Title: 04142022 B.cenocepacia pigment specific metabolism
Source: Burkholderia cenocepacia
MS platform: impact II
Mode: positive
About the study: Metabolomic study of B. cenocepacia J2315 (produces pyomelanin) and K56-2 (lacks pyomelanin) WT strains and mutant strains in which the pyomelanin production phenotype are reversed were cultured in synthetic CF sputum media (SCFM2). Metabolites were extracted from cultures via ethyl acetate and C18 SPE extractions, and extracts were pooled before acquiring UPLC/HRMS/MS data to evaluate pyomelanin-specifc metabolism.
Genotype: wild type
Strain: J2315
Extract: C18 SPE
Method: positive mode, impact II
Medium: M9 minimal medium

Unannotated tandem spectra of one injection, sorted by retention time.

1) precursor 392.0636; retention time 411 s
[392.064, 100] [347.055, 3] [346.063, 16] [345.056, 38] [332.050, 7] [331.040, 44] [330.034, 9] [317.066, 15] [316.059, 4] [303.065, 3] [288.068, 5] [284.085, 4] [273.043, 5] [272.086, 5]

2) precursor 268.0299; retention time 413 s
[268.031, 100] [253.008, 39] [237.984, 54] [234.043, 66] [220.027, 26] [219.019, 78] [206.012, 14] [205.044, 83] [190.021, 29] [176.046, 19] [161.023, 13] [143.066, 14] [129.050, 28] [128.043, 26]

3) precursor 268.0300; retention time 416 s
[268.030, 100] [253.007, 34] [237.984, 64] [234.042, 61] [220.028, 26] [219.019, 70] [206.011, 18] [205.044, 71] [191.028, 13] [190.021, 22] [176.047, 29] [143.066, 13] [129.051, 27] [128.043, 23]

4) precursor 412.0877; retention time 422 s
[295.031, 68] [277.021, 27] [250.018, 5] [249.025, 7] [248.022, 100] [219.023, 6]

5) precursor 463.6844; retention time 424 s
[449.127, 28] [434.105, 15] [407.123, 13] [268.030, 100] [245.113, 41] [234.043, 26] [219.018, 14] [205.044, 23] [70.064, 34]

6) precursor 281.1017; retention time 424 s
[281.102, 15] [264.096, 2] [263.092, 29] [235.097, 4] [234.094, 73] [203.056, 6] [185.045, 7] [174.057, 45] [156.047, 100] [155.043, 3] [128.051, 10] [127.048, 9] [105.033, 19] [77.037, 2]

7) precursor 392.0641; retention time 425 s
[392.065, 100] [346.064, 12] [345.057, 37] [344.071, 4] [332.050, 9] [331.042, 21] [330.035, 7] [317.067, 12] [312.077, 4] [311.095, 3] [303.054, 5] [297.053, 4] [284.086, 16] [272.085, 3]

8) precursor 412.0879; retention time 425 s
[394.083, 4] [364.122, 3] [297.029, 4] [296.033, 3] [295.031, 68] [277.021, 21] [250.018, 6] [249.024, 6] [248.022, 100] [247.021, 5] [232.999, 3] [219.024, 7]

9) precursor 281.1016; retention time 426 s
[281.103, 6] [263.092, 28] [235.097, 5] [234.094, 69] [233.090, 2] [185.045, 4] [174.057, 46] [156.047, 100] [155.043, 2] [149.023, 3] [128.052, 11] [127.048, 12] [105.033, 7] [99.053, 3]

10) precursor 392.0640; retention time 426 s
[392.065, 100] [346.065, 10] [345.057, 37] [332.050, 9] [331.041, 24] [330.035, 8] [317.066, 11] [312.078, 4] [311.091, 5] [303.052, 4] [284.086, 19] [169.075, 4]

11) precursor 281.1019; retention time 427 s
[281.102, 5] [263.091, 26] [235.098, 5] [234.094, 66] [185.045, 2] [174.057, 48] [156.046, 100] [128.051, 12] [127.048, 11] [105.033, 5] [99.053, 4]

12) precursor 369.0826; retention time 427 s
[351.072, 9] [323.077, 12] [322.075, 100] [321.079, 26] [307.055, 7] [289.095, 16] [288.088, 17] [287.091, 6] [276.087, 10] [275.079, 29] [274.071, 29] [256.114, 41] [246.079, 4] [230.099, 12]

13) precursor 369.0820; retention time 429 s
[351.070, 7] [323.077, 10] [322.075, 100] [321.078, 20] [307.053, 10] [289.094, 19] [288.087, 23] [287.092, 7] [276.085, 11] [275.078, 38] [274.071, 34] [256.114, 53] [245.073, 6] [230.098, 17]

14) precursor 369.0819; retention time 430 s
[351.072, 10] [323.076, 14] [322.074, 100] [321.080, 27] [307.057, 8] [289.093, 17] [288.088, 24] [287.091, 9] [276.085, 11] [275.078, 37] [274.071, 37] [256.114, 56] [245.072, 8] [230.099, 17]

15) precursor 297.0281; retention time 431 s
[270.027, 8] [269.033, 6] [268.030, 100] [253.007, 16] [237.984, 14] [234.042, 16] [221.016, 5] [220.026, 11] [219.019, 46] [205.044, 29] [190.020, 8] [176.047, 11] [129.051, 7] [128.043, 7]

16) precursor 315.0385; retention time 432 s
[297.030, 7] [270.026, 8] [269.033, 7] [268.030, 100] [253.007, 19] [237.984, 7] [234.041, 16] [220.027, 11] [219.019, 38] [205.043, 36] [190.020, 5] [176.047, 9] [129.051, 6] [128.042, 7]

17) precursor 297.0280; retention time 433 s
[270.026, 6] [268.030, 100] [253.007, 21] [237.983, 18] [234.043, 16] [220.026, 11] [219.019, 44] [206.012, 6] [205.044, 34] [190.021, 9] [176.046, 12] [143.065, 7] [129.050, 10] [128.043, 8]

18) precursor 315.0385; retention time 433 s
[297.029, 6] [270.027, 7] [268.030, 100] [253.007, 18] [237.985, 6] [234.043, 16] [221.034, 5] [220.026, 8] [219.019, 32] [205.044, 36] [190.021, 6] [176.047, 9] [143.066, 5] [128.042, 7]

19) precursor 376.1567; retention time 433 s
[376.157, 100] [358.147, 17] [330.155, 9] [329.148, 20] [300.151, 6]

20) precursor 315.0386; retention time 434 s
[297.028, 5] [270.027, 7] [269.032, 5] [268.030, 100] [253.007, 28] [237.984, 11] [234.042, 19] [221.034, 6] [220.027, 13] [219.019, 47] [205.045, 45] [190.022, 7] [176.047, 12] [128.042, 7]

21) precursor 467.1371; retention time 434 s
[467.137, 100] [449.128, 14] [434.104, 10] [431.118, 6] [422.142, 3] [416.092, 3] [407.121, 4] [405.106, 7] [402.131, 10] [387.096, 5] [373.123, 6]

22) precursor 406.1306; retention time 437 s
[406.130, 100] [388.121, 14] [370.112, 7] [359.122, 9] [341.112, 38] [313.090, 7] [312.113, 20] [298.102, 4] [283.115, 32]

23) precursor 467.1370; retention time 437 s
[467.138, 100] [449.128, 20] [434.104, 7] [431.120, 7] [420.132, 6] [416.091, 4] [405.107, 7] [402.132, 7] [387.095, 5] [384.121, 4] [374.141, 3] [373.124, 5] [360.114, 3] [70.065, 3]

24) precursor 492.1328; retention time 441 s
[492.133, 100] [474.122, 14] [456.114, 4] [446.127, 7] [445.125, 39] [427.116, 25] [398.114, 10]

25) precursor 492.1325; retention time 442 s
[492.132, 100] [474.122, 20] [456.113, 8] [446.129, 8] [445.124, 52] [428.117, 4] [427.114, 30] [398.116, 15] [70.064, 3]

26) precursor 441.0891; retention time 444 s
[423.080, 12] [394.080, 73] [378.086, 17] [376.069, 14] [364.024, 9] [347.072, 24] [334.061, 12] [333.060, 64] [332.053, 100] [318.075, 13] [318.038, 10] [300.080, 24] [299.072, 10] [271.079, 12]

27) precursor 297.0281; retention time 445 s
[270.026, 8] [268.030, 100] [253.007, 21] [237.984, 16] [234.043, 17] [221.035, 6] [220.027, 12] [219.019, 44] [205.044, 35] [190.021, 12] [176.046, 12] [143.066, 6] [129.050, 8] [128.043, 8]

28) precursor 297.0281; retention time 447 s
[270.027, 7] [268.030, 100] [253.007, 21] [237.984, 17] [234.043, 17] [220.027, 10] [219.020, 47] [206.011, 5] [205.045, 36] [190.021, 12] [176.046, 13] [143.066, 7] [129.051, 10] [128.043, 7]

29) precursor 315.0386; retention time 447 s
[297.029, 7] [270.026, 7] [269.032, 6] [268.030, 100] [253.008, 20] [237.983, 7] [234.043, 14] [221.035, 5] [220.027, 9] [219.019, 33] [205.044, 30] [190.021, 5] [176.046, 7] [128.043, 5]

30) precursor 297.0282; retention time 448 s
[270.027, 8] [268.030, 100] [253.007, 24] [237.984, 21] [234.043, 16] [221.034, 6] [220.026, 12] [219.019, 48] [205.045, 38] [190.021, 11] [176.046, 13] [143.066, 8] [129.050, 9] [128.043, 10]
